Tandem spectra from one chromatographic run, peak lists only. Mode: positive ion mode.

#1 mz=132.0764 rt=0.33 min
68.0486	6%
86.0580	11%
86.0926	52%
87.0517	5%
90.0521	100%
114.0630	6%
115.0451	4%

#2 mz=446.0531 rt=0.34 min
135.0036	100%
176.0085	30%
176.0398	33%
176.0671	38%
196.8591	25%
244.9516	47%
245.9597	65%
247.9598	63%
269.9983	27%
271.9596	58%
274.7812	25%
330.0045	23%
362.8647	43%
363.8709	36%
364.0810	24%
387.9853	35%
409.8401	36%
409.9031	25%

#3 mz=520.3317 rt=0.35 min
89.0609	5%
112.8953	2%
133.0857	8%
150.9730	2%
176.0679	2%
177.1101	4%
192.0399	7%
246.9473	2%
260.9249	3%
262.9271	3%
286.7726	3%
356.0516	11%
404.6976	3%
438.2341	4%
438.7957	5%
460.2186	7%
503.3068	36%
520.3298	100%

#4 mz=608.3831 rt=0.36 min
112.8966	19%
114.8960	15%
136.9389	14%
218.9398	11%
272.8264	13%
278.9048	11%
292.8735	21%
294.8739	14%
300.9509	17%
316.9218	16%
443.9194	11%
474.8461	10%
510.2530	33%
510.9445	12%
526.1188	15%
526.2273	30%
591.3589	10%
608.3806	100%

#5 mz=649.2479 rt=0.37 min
112.8962	22%
136.9404	28%
222.9868	17%
276.9018	18%
292.8749	24%
300.9499	25%
301.1176	25%
316.9189	28%
464.9483	15%
466.9333	16%
480.9231	16%
551.0126	17%
551.2048	18%
562.9294	19%
567.0099	16%
588.9661	22%
589.2502	20%
649.2416	100%

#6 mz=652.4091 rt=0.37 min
112.8959	24%
136.9400	19%
218.9430	18%
234.9191	12%
276.9020	14%
284.9776	8%
292.8753	100%
300.9467	18%
308.8463	10%
316.9191	26%
456.8769	33%
472.8546	43%
480.9257	15%
488.8329	13%
554.8558	88%
562.9241	10%
570.8478	10%
578.9154	8%

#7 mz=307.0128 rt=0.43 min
123.1142	1%
136.9413	1%
166.9557	1%
167.0877	6%
168.1057	1%
208.9732	2%
209.0079	3%
224.9853	2%
225.0903	3%
234.1494	2%
238.0781	2%
244.9721	2%
289.1348	1%
290.1016	2%
307.0127	100%

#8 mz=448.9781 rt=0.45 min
120.9660	14%
136.9440	14%
187.0029	17%
202.9693	41%
267.0879	13%
284.9769	100%
285.0444	20%
285.0657	13%
351.0673	12%
351.1017	32%
367.0251	22%
389.1449	12%
389.1978	12%
405.0335	25%
412.9720	14%
413.3129	19%
432.3139	13%
448.9840	66%

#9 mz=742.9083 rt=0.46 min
136.9449	14%
357.1081	19%
357.1393	17%
357.1819	43%
399.2624	12%
409.1684	94%
414.2288	12%
415.2276	21%
425.1395	100%
426.1222	13%
426.1367	8%
427.1373	17%
583.2404	15%
681.1292	10%
681.1616	21%
683.0821	11%
683.1429	32%
683.1964	48%

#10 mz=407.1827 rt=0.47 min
105.0735	7%
106.0754	3%
121.0668	5%
136.9425	3%
166.9568	5%
215.0659	4%
237.0846	10%
243.0233	8%
267.0692	3%
286.9684	5%
287.1122	4%
325.0903	6%
347.0247	20%
354.2449	3%
376.2657	4%
390.1870	31%
390.2749	5%
407.1862	100%

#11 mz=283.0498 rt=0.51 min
102.9671	6%
114.9617	5%
162.9884	6%
163.0243	3%
169.0802	4%
171.0488	6%
196.0805	4%
197.0643	5%
198.0770	8%
211.0885	4%
212.0910	7%
213.1028	6%
225.0710	9%
226.0774	17%
240.0910	8%
241.0960	30%
255.1149	7%
283.0504	100%

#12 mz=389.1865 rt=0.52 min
105.0715	22%
106.0747	12%
107.0785	3%
122.0680	4%
165.0711	5%
201.0491	11%
209.0826	5%
263.0175	4%
269.0944	5%
285.0765	9%
325.2503	3%
331.0515	7%
335.2430	3%
335.2791	3%
353.2507	4%
354.2193	3%
371.2529	5%
389.1848	100%

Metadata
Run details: run type: pooled QC
Data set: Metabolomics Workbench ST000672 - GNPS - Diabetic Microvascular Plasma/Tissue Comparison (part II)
